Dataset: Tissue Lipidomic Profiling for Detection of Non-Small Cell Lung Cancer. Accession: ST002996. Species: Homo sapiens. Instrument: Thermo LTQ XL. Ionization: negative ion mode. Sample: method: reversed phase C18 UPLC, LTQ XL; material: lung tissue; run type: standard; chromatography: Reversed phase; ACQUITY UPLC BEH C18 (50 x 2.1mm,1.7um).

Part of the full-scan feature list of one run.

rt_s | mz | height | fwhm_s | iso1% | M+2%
26 | 170.8322 | 2.3e6 | 8 | 5 | 51
26 | 168.8352 | 1.5e6 | 8 | - | -
26 | 174.8279 | 5.1e5 | 8 | - | -
26 | 176.8252 | 1.8e5 | 8 | - | -
29 | 162.8380 | 1.1e6 | 6 | - | -
29 | 377.0856 | 6.7e5 | 10 | - | -
29 | 128.0340 | 5.3e5 | 12 | - | -
29 | 330.0694 | 3.6e5 | 6 | - | -
29 | 303.0502 | 3.0e5 | 6 | - | -
29 | 379.0825 | 1.9e5 | 10 | - | -
29 | 325.0321 | 1.8e5 | 8 | - | -
29 | 187.8601 | 1.8e5 | 6 | - | -
29 | 219.0451 | 1.6e5 | 16 | - | -
29 | 328.0456 | 1.2e5 | 8 | - | -
29 | 189.8572 | 1.1e5 | 10 | - | -
29 | 170.9429 | 8.2e4 | 20 | - | -
30 | 267.0735 | 2.3e7 | 8 | 11 | 1
30 | 187.0411 | 1.3e6 | 12 | - | -
30 | 146.9647 | 8.1e5 | 10 | - | -
30 | 381.0664 | 6.9e5 | 8 | - | -
30 | 137.0344 | 6.8e5 | 8 | - | -
30 | 335.0611 | 6.3e5 | 8 | - | -
30 | 135.0298 | 3.7e5 | 10 | - | -
30 | 186.0448 | 3.6e5 | 6 | - | -
30 | 268.0703 | 2.7e5 | 8 | - | -
30 | 352.0513 | 1.7e5 | 8 | - | -
30 | 435.1510 | 1.7e5 | 8 | - | -
30 | 593.1311 | 1.7e5 | 8 | - | -
30 | 228.1600 | 7.5e4 | 22 | - | -
30 | 149.9934 | 7.0e4 | 18 | - | -
32 | 173.0711 | 2.4e7 | 10 | 10 | -
32 | 469.9860 | 9.4e5 | 8 | - | -
32 | 197.9624 | 9.4e5 | 12 | - | -
32 | 242.1758 | 7.5e5 | 10 | 15 | -
32 | 471.9829 | 5.7e5 | 8 | - | -
32 | 226.9779 | 5.5e5 | 10 | - | -
32 | 286.0267 | 2.9e5 | 6 | - | -
32 | 144.0266 | 2.3e5 | 16 | - | -
32 | 279.0891 | 1.5e5 | 31 | - | -
32 | 355.9932 | 1.2e5 | 8 | - | -
32 | 447.1346 | 1.1e5 | 8 | - | -
32 | 403.0484 | 9.2e4 | 10 | - | -
32 | 357.9905 | 8.8e4 | 8 | - | -
32 | 135.0439 | 6.2e4 | 12 | - | -
34 | 112.9842 | 1.1e7 | 18 | - | -
34 | 248.9602 | 4.3e6 | 8 | 5 | -
34 | 195.0243 | 4.7e5 | 8 | - | -
34 | 154.9726 | 4.7e5 | 14 | - | -
34 | 152.9769 | 3.9e5 | 8 | - | -
34 | 271.1034 | 1.7e5 | 8 | - | -
34 | 202.0616 | 1.0e5 | 14 | - | -
34 | 299.0009 | 8.4e4 | 8 | - | -
34 | 384.9355 | 6.4e4 | 8 | - | -
36 | 194.0815 | 1.2e6 | 8 | 11 | -
38 | 140.0705 | 3.4e5 | 106 | - | -
38 | 355.0289 | 2.2e5 | 10 | - | -
38 | 210.0772 | 1.2e5 | 16 | - | -
38 | 387.2865 | 7.3e4 | 8 | - | -
40 | 265.1478 | 1.1e6 | 11 | 12 | -
40 | 297.1529 | 3.4e5 | 11 | - | -
40 | 666.0605 | 2.2e5 | 15 | 47 | -
42 | 429.0475 | 3.3e5 | 9 | - | -
45 | 112.9842 | 9.2e6 | 28 | - | -
45 | 311.1688 | 1.2e6 | 11 | 18 | -
45 | 107.0237 | 5.0e5 | 179 | - | -
45 | 275.1687 | 3.5e5 | 11 | - | -
45 | 309.1742 | 3.4e5 | 11 | - | -
45 | 144.0191 | 2.8e5 | 42 | - | -
45 | 256.1917 | 1.6e5 | 15 | - | -
45 | 233.1543 | 1.4e5 | 15 | - | -
45 | 117.0195 | 9.8e4 | 65 | - | -
45 | 247.1701 | 5.5e4 | 11 | - | -
47 | 264.7665 | 1.8e5 | 140 | - | -
47 | 353.2005 | 1.7e5 | 11 | - | -
47 | 397.2266 | 9.9e4 | 9 | - | -
47 | 321.2106 | 8.0e4 | 9 | - | -
47 | 313.7363 | 6.2e4 | 34 | - | -
49 | 325.1844 | 1.2e6 | 11 | 19 | -
49 | 170.8323 | 9.3e5 | 124 | 5 | 52
49 | 168.8353 | 6.0e5 | 123 | - | -
49 | 293.1796 | 4.5e5 | 9 | - | -
49 | 503.0666 | 3.0e5 | 11 | 36 | 21
49 | 260.7718 | 2.2e5 | 223 | - | -
49 | 195.8545 | 1.5e5 | 43 | - | -
49 | 571.0543 | 9.2e4 | 9 | - | -
49 | 199.8489 | 8.2e4 | 66 | - | -
51 | 174.8280 | 1.8e5 | 127 | - | -
51 | 653.3025 | 1.3e5 | 13 | - | -
51 | 136.8904 | 9.1e4 | 21 | - | -
53 | 197.8515 | 2.0e5 | 64 | - | -
53 | 176.8252 | 7.4e4 | 45 | - | -
55 | 339.2001 | 9.4e5 | 13 | 20 | 4
55 | 303.2000 | 1.4e5 | 11 | - | -
55 | 337.2058 | 1.3e5 | 8 | - | -
55 | 266.7643 | 6.6e4 | 87 | - | -
55 | 391.2394 | 5.6e4 | 8 | - | -
57 | 250.8469 | 1.1e5 | 64 | - | -
57 | 381.2316 | 7.0e4 | 11 | - | -
59 | 134.0347 | 3.4e5 | 65 | - | -
59 | 112.9883 | 5.7e4 | 40 | - | -
